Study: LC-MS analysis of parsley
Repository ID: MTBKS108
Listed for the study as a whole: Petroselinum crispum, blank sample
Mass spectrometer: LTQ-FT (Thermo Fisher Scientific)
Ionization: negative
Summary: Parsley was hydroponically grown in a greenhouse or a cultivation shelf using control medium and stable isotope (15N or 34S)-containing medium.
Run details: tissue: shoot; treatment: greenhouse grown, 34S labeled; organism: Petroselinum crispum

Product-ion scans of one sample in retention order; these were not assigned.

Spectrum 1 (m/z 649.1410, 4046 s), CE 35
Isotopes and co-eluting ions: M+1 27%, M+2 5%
- 606.174 (999)
- 603.870 (96)
- 604.768 (78)
- 631.659 (26)
- 454.436 (23)

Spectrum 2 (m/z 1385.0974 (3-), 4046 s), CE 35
- 1062.742 (999)
- 1465.237 (544)
- 1340.807 (541)
- 1330.750 (399)

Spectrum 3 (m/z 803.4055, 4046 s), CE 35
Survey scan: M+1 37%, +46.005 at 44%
- 787.503 (999)
- 592.195 (87)
- 724.257 (57)
- 761.023 (55)
- 623.352 (50)
- 593.131 (45)
- 758.731 (41)
- 611.216 (40)
- 607.630 (37)
- 759.629 (29)

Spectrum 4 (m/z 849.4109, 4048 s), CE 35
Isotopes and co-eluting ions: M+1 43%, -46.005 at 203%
- 831.060 (999)
- 594.721 (779)
- 730.962 (693)
- 763.657 (601)
- 539.477 (578)
- 593.394 (523)
- 751.426 (508)
- 817.187 (508)
- 705.513 (472)
- 282.935 (437)

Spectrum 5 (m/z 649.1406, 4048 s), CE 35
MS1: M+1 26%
- 606.372 (999)
- 605.600 (187)
- 604.570 (108)
- 632.200 (86)
- 588.335 (46)
- 313.280 (36)
- 415.163 (31)
- 455.375 (26)
- 613.491 (25)
- 539.624 (24)

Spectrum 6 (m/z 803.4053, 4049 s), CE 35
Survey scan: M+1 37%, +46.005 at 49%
- 786.490 (999)
- 785.855 (112)
- 592.132 (64)
- 757.516 (55)
- 760.272 (42)
- 591.178 (41)
- 610.385 (35)
- 758.657 (33)
- 397.157 (29)
- 718.205 (26)

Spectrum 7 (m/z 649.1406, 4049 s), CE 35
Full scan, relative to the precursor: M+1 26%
- 607.219 (999)
- 605.369 (209)
- 590.438 (200)
- 604.466 (195)
- 315.228 (114)
- 633.286 (90)
- 571.573 (78)
- 589.179 (78)
- 621.302 (68)
- 606.254 (62)

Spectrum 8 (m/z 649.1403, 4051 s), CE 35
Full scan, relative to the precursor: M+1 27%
- 606.140 (999)
- 632.481 (69)
- 511.969 (55)
- 255.227 (54)
- 572.160 (49)
- 631.181 (44)
- 300.161 (42)
- 613.172 (36)
- 604.336 (36)
- 605.168 (36)

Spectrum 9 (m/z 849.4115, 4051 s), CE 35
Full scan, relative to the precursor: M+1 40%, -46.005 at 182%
- 691.478 (999)
- 805.477 (958)
- 776.584 (488)
- 802.982 (453)
- 517.530 (441)
- 539.052 (382)
- 731.407 (381)
- 831.423 (338)
- 545.500 (303)
- 522.410 (249)

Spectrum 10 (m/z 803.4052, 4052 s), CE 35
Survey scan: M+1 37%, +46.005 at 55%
- 786.442 (999)
- 758.678 (59)
- 743.647 (57)
- 610.375 (55)
- 592.206 (48)
- 591.309 (37)
- 398.148 (33)
- 757.887 (22)

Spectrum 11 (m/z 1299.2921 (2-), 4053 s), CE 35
- 605.076 (999)
- 648.042 (529)
- 1084.962 (470)
- 1254.648 (233)
- 1210.800 (196)
- 995.227 (185)
- 1280.080 (173)
- 1178.744 (162)
- 1182.750 (143)
- 1026.868 (102)

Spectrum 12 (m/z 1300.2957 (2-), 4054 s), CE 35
- 605.211 (999)
- 1210.659 (66)
- 648.635 (52)
- 563.253 (31)

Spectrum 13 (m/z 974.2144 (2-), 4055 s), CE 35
- 887.473 (999)
- 956.538 (987)
- 915.099 (824)
- 896.738 (771)
- 866.334 (717)
- 588.355 (630)
- 547.275 (602)
- 732.306 (308)

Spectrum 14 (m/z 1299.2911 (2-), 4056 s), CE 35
- 1280.596 (999)
- 1263.373 (921)
- 914.322 (582)
- 1278.060 (576)
- 1111.478 (500)
- 1281.497 (432)
- 1066.124 (404)
- 1255.491 (374)
- 605.180 (350)
- 1254.480 (323)

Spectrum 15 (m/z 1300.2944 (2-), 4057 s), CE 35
- 1281.631 (999)
- 606.246 (472)
- 1280.864 (279)

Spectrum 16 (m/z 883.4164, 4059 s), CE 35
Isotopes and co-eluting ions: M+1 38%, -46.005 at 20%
- 839.223 (999)
- 733.734 (913)
- 865.577 (403)
- 846.760 (312)
- 787.995 (306)
- 861.104 (275)
- 796.421 (243)
- 676.381 (228)
- 585.261 (221)
- 754.974 (205)

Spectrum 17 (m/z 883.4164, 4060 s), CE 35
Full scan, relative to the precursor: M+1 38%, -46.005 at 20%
- 838.350 (999)
- 798.097 (975)
- 822.197 (516)
- 291.020 (392)
- 840.295 (369)
- 812.628 (306)
- 456.521 (280)
- 652.068 (258)
- 785.177 (253)
- 848.799 (251)

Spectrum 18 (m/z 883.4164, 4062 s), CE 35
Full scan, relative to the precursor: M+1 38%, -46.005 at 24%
- 839.228 (999)
- 823.276 (697)
- 597.221 (473)
- 703.404 (464)
- 863.370 (364)
- 849.800 (361)
- 761.491 (339)
- 589.263 (290)
- 864.605 (290)
- 767.816 (277)

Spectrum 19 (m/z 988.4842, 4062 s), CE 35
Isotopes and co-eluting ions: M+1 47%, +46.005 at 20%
- 308.192 (999)
- 970.264 (190)
- 926.629 (152)
- 890.697 (64)
- 290.234 (55)
- 817.773 (42)
- 908.227 (39)
- 306.220 (35)
- 751.981 (32)
- 657.601 (30)

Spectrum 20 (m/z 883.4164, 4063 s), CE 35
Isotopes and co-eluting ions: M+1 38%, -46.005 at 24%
- 867.076 (999)
- 861.955 (941)
- 399.319 (879)
- 741.802 (531)
- 441.258 (530)
- 752.526 (527)
- 310.169 (469)
- 392.251 (444)
- 722.462 (400)
- 840.216 (397)

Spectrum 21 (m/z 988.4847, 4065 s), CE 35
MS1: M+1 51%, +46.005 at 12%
- 308.207 (999)
- 970.297 (348)
- 926.530 (189)
- 306.137 (81)
- 290.030 (67)
- 307.064 (49)
- 889.850 (24)
- 908.633 (24)

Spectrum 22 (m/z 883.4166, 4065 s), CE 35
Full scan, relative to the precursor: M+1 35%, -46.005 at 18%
- 837.244 (999)
- 839.318 (811)
- 821.172 (684)
- 864.999 (448)
- 536.811 (390)
- 775.840 (346)
- 875.217 (341)
- 605.289 (311)
- 850.822 (275)
- 650.923 (265)

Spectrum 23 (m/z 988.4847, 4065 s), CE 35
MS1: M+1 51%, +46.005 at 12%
- 308.144 (999)
- 971.375 (475)
- 309.097 (376)
- 880.791 (196)
- 927.288 (175)
- 824.111 (67)
- 945.415 (46)
- 659.795 (27)
- 943.451 (24)
- 812.563 (22)

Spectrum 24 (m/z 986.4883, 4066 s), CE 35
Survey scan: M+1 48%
- 306.169 (999)
- 968.309 (308)
- 924.604 (158)
- 546.061 (27)
- 729.990 (25)

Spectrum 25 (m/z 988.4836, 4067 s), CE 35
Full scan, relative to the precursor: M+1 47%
- 308.220 (999)
- 970.169 (223)
- 926.351 (142)
- 306.208 (46)
- 290.193 (29)

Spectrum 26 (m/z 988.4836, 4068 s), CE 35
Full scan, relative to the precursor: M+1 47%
- 308.089 (999)
- 971.234 (180)
- 880.916 (133)
- 308.983 (123)
- 927.493 (79)
- 945.684 (68)
- 851.237 (43)
- 942.999 (34)
- 290.211 (34)
- 617.003 (28)

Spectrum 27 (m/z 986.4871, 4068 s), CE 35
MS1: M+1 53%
- 306.138 (999)
- 968.339 (232)
- 924.365 (143)
- 288.206 (82)
- 943.146 (45)
- 940.016 (27)

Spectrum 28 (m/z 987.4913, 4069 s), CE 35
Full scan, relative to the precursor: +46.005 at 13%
- 306.031 (999)
- 307.152 (486)
- 969.260 (464)
- 925.635 (285)
- 857.355 (239)
- 900.497 (104)
- 730.750 (85)
- 911.617 (81)
- 650.575 (50)
- 884.715 (50)

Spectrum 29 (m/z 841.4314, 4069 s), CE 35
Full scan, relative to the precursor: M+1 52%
- 286.154 (999)
- 504.294 (959)
- 522.218 (573)
- 754.167 (495)
- 253.227 (228)
- 268.153 (195)
- 609.449 (193)
- 249.262 (149)
- 311.285 (71)
- 608.279 (65)

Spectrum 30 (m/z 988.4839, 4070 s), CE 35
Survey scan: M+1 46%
- 308.128 (999)
- 927.330 (302)
- 309.194 (264)
- 970.558 (119)
- 971.228 (117)
- 881.036 (101)
- 290.008 (65)
- 895.210 (44)
- 820.229 (38)
- 687.457 (35)

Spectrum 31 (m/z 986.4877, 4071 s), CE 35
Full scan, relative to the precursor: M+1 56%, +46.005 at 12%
- 306.168 (999)
- 968.156 (141)
- 924.694 (136)
- 939.879 (101)
- 968.791 (43)
- 564.398 (42)
- 288.156 (40)
- 940.867 (39)
- 729.652 (33)
- 854.937 (26)

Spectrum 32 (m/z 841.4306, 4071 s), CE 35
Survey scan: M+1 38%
- 504.378 (999)
- 286.104 (914)
- 522.132 (431)
- 754.389 (281)
- 253.132 (243)
- 609.314 (188)
- 753.742 (120)
- 268.197 (113)
- 249.206 (95)
- 284.285 (83)

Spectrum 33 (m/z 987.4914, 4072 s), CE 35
- 306.026 (999)
- 969.047 (316)
- 307.321 (238)
- 925.646 (154)
- 926.601 (153)
- 900.674 (147)
- 915.530 (95)
- 747.281 (87)
- 925.040 (75)
- 940.965 (75)

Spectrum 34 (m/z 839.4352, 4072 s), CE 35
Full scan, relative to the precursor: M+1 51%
- 502.300 (999)
- 284.138 (952)
- 520.231 (434)
- 752.344 (424)
- 266.215 (288)
- 607.340 (203)
- 252.990 (139)
- 730.971 (138)
- 249.272 (119)
- 785.418 (89)

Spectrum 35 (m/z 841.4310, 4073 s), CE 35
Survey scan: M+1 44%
- 504.248 (999)
- 286.161 (971)
- 522.231 (499)
- 754.303 (420)
- 609.252 (243)
- 253.062 (219)
- 268.283 (195)
- 249.156 (111)
- 285.095 (82)
- 502.656 (81)

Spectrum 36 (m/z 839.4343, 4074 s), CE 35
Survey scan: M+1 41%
- 502.264 (999)
- 284.155 (961)
- 752.233 (365)
- 520.272 (326)
- 607.294 (239)
- 253.052 (210)
- 731.148 (145)
- 266.083 (138)
- 249.184 (98)
- 589.429 (80)

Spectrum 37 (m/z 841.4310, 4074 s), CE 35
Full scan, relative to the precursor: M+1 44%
- 504.289 (999)
- 286.147 (940)
- 755.402 (718)
- 505.296 (533)
- 522.224 (462)
- 287.213 (429)
- 523.377 (348)
- 268.135 (224)
- 609.106 (171)
- 610.395 (138)

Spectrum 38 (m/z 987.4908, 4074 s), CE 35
- 306.039 (999)
- 307.156 (675)
- 968.996 (456)
- 788.946 (335)
- 587.462 (251)
- 900.749 (170)
- 943.220 (168)
- 940.970 (161)
- 925.179 (143)
- 423.198 (141)

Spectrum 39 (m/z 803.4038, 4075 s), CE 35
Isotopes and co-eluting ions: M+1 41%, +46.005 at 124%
- 785.404 (999)
- 609.122 (117)
- 758.993 (65)
- 743.513 (60)
- 545.095 (54)
- 757.468 (43)
- 397.312 (38)
- 405.322 (37)
- 407.998 (34)
- 767.379 (26)

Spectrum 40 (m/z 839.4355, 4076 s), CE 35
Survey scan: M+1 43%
- 502.161 (999)
- 284.174 (736)
- 520.315 (448)
- 607.273 (258)
- 752.449 (254)
- 249.269 (143)
- 266.050 (138)
- 730.854 (132)
- 253.130 (127)
- 795.231 (46)

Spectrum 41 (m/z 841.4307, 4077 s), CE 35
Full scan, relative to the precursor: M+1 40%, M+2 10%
- 505.249 (999)
- 286.177 (987)
- 504.300 (857)
- 755.221 (625)
- 287.227 (350)
- 522.340 (274)
- 610.379 (236)
- 523.334 (213)
- 253.124 (122)
- 250.251 (117)

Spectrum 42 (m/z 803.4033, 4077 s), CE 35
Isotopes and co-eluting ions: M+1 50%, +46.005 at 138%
- 785.456 (999)
- 757.416 (205)
- 759.091 (75)
- 771.565 (61)
- 545.506 (51)
- 609.313 (40)
- 473.416 (35)
- 397.145 (35)
- 591.316 (34)
- 767.287 (26)

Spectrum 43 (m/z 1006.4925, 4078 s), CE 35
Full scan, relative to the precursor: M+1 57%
- 985.926 (999)
- 901.718 (300)
- 847.843 (278)
- 496.317 (260)
- 397.298 (220)
- 778.734 (201)
- 676.808 (190)
- 893.947 (170)
- 956.640 (162)
- 961.914 (161)

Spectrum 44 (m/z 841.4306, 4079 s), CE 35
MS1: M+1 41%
- 286.268 (999)
- 504.184 (803)
- 505.292 (719)
- 755.350 (439)
- 523.332 (374)
- 522.218 (353)
- 268.263 (316)
- 287.301 (278)
- 610.148 (210)
- 249.219 (159)

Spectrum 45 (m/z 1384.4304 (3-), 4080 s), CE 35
- 1190.465 (999)
- 1366.450 (911)

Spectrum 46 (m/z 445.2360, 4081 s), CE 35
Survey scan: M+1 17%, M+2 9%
- 277.243 (999)
- 381.066 (75)
- 401.300 (57)
- 399.219 (24)

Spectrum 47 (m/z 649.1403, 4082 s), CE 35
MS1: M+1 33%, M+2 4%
- 606.182 (999)
- 604.308 (213)
- 631.254 (192)
- 587.152 (80)
- 293.924 (72)
- 537.148 (62)
- 575.957 (48)
- 561.746 (34)
- 603.197 (26)
- 558.547 (26)

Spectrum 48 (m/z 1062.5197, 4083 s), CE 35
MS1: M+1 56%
- 1044.510 (999)
- 1000.436 (927)
- 1026.316 (715)
- 1015.790 (546)
- 1018.156 (352)
- 982.425 (315)
- 1043.732 (279)
- 1008.475 (162)
- 727.355 (143)
- 933.627 (140)

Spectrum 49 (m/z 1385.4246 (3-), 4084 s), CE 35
- 1385.445 (999)
- 1364.455 (731)
- 1366.288 (618)

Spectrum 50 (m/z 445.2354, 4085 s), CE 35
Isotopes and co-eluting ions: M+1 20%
- 277.288 (999)
- 381.015 (59)
- 401.326 (51)
- 427.313 (29)

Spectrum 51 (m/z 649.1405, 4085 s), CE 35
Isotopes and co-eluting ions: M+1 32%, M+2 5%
- 606.350 (999)
- 604.400 (259)
- 605.726 (248)
- 631.654 (65)
- 492.492 (61)
- 545.233 (49)
- 421.412 (47)
- 515.372 (42)
- 314.020 (42)
- 191.149 (39)

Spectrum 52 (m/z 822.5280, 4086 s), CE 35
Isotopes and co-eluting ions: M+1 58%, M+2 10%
- 762.441 (999)
- 776.457 (61)
- 786.971 (23)

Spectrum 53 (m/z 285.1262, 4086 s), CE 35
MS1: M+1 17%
- 267.157 (999)
- 241.187 (521)
- 269.142 (298)
- 223.151 (112)
- 167.121 (70)
- 270.074 (62)
- 268.055 (53)
- 243.305 (47)
- 212.973 (42)
- 239.021 (40)

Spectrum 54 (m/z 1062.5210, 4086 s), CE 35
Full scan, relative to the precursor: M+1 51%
- 1000.483 (999)
- 1044.411 (817)
- 1026.275 (678)
- 1015.778 (244)
- 982.365 (182)
- 789.435 (100)
- 933.574 (93)
- 744.975 (83)
- 956.607 (79)
- 897.319 (69)

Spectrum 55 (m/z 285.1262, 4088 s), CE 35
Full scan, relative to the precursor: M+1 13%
- 267.038 (999)
- 241.224 (554)
- 269.302 (180)
- 239.209 (101)
- 256.972 (66)
- 225.194 (64)
- 268.304 (45)
- 240.189 (33)
- 171.050 (30)
- 92.956 (29)

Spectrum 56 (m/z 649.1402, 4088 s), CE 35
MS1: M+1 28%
- 606.307 (999)
- 604.239 (274)
- 605.382 (138)
- 485.038 (84)
- 599.696 (69)
- 590.423 (66)
- 627.391 (66)
- 631.637 (51)
- 269.163 (48)
- 612.234 (39)

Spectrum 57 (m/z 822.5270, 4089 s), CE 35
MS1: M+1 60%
- 762.445 (999)
- 605.157 (36)
- 778.431 (27)

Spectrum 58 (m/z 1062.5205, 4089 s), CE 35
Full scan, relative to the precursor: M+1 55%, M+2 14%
- 1000.359 (999)
- 1044.364 (899)
- 1026.317 (612)
- 933.386 (297)
- 982.221 (284)
- 1016.239 (239)
- 727.454 (181)
- 593.382 (164)
- 376.189 (120)
- 308.228 (87)

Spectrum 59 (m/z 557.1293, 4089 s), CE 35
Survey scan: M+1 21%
- 513.170 (999)
- 535.218 (37)
- 349.158 (25)
- 511.294 (23)
- 473.426 (22)
- 301.207 (21)
- 469.114 (20)
- 539.044 (20)

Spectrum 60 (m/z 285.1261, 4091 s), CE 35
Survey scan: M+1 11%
- 267.145 (999)
- 241.116 (469)
- 269.233 (177)
- 249.308 (128)
- 257.177 (91)
- 223.117 (49)
- 198.857 (41)
- 267.902 (26)
- 152.998 (25)
- 160.962 (24)
